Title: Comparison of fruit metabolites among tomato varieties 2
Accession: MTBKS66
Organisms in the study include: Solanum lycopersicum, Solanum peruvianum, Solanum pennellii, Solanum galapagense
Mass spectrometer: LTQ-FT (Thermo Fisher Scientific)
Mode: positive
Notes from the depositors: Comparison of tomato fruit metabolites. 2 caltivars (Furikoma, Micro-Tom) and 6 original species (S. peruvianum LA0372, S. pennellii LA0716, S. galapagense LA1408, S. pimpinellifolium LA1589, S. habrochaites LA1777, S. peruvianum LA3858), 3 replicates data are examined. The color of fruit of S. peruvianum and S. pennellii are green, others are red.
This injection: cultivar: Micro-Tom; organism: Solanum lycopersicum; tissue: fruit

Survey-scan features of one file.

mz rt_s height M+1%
1101.661 1025 4.8e3 -
351.201 1027 1.4e4 -
810.936 1027 1.1e4 -
810.448 1029 5.3e3 -
343.107 1032 8.2e3 -
198.185 1034 1.3e4 -
192.075 1034 1.1e4 -
236.184 1037 4.4e4 -
377.041 1037 4.4e4 14
549.245 1037 3.7e4 -
325.092 1037 3.6e4 -
906.281 1037 2.7e4 -
408.180 1037 2.0e4 -
142.098 1039 4.4e4 -
324.207 1039 1.2e4 -
540.936 1039 4.4e3 -
236.184 1041 4.3e4 -
810.379 1041 1.1e4 89
785.937 1043 6.3e4 -
785.536 1043 6.2e4 -
344.133 1045 7.0e4 -
202.134 1045 4.7e4 -
381.036 1045 1.7e4 -
161.107 1047 6.4e4 -
389.217 1047 2.0e4 -
1103.704 1047 1.0e4 -
161.107 1049 6.3e4 -
345.118 1049 4.0e4 -
935.382 1049 3.9e4 -
770.433 1049 3.1e4 -
613.795 1049 2.4e4 -
487.201 1049 2.2e4 -
578.217 1049 1.5e4 -
378.021 1049 4.4e3 -
653.208 1050 4.9e4 -
934.502 1050 3.8e4 -
670.235 1050 3.8e4 -
695.830 1050 3.8e4 -
973.466 1050 2.8e4 98
327.104 1050 2.8e4 -
415.082 1050 2.1e4 -
382.029 1052 1.2e4 -
239.212 1052 1.2e4 -
1068.315 1052 1.1e4 -
142.098 1054 4.4e4 -
235.183 1054 2.4e4 -
487.186 1054 2.3e4 -
377.104 1054 2.0e4 -
777.853 1054 1.4e4 -
143.118 1054 1.2e4 -
249.206 1056 2.9e4 -
355.099 1057 3.1e4 -
356.106 1057 2.8e4 -
308.001 1057 1.2e4 -
610.397 1059 4.7e4 -
142.098 1061 5.2e4 -
281.160 1061 3.0e4 -
295.103 1061 2.9e4 -
1066.553 1061 2.8e4 -
611.401 1063 3.6e4 -
619.212 1063 2.8e4 -
934.506 1063 2.1e4 -
548.783 1063 1.8e4 -
772.482 1063 1.6e4 -
610.384 1063 9.4e3 -
541.282 1065 1.4e4 -
224.186 1067 1.2e4 -
377.042 1069 5.2e4 -
811.403 1069 1.1e4 -
294.264 1070 1.8e4 -
810.381 1070 1.2e4 -
391.285 1070 9.5e3 -
389.217 1072 1.6e4 -
810.398 1074 2.9e4 -
266.233 1074 2.8e4 -
508.232 1074 2.1e4 -
324.207 1074 1.1e4 -
198.185 1075 1.6e4 -
612.208 1075 8.5e3 -
388.254 1077 6.2e4 -
379.039 1077 5.0e4 -
629.257 1077 3.6e4 -
335.134 1079 1.7e4 -
818.413 1079 1.6e4 -
540.604 1079 1.0e4 -
198.185 1081 1.7e4 -
353.145 1081 1.6e4 -
811.385 1081 5.9e3 -
354.176 1083 4.2e4 -
1119.727 1083 1.6e4 -
235.175 1083 5.4e3 -
377.042 1085 5.3e4 -
266.233 1085 2.9e4 -
810.900 1085 2.0e4 -
143.118 1085 1.2e4 -
539.626 1087 8.6e3 -
249.206 1089 3.6e4 -
540.947 1091 3.7e4 -
309.998 1091 1.3e4 -
810.434 1091 1.2e4 -
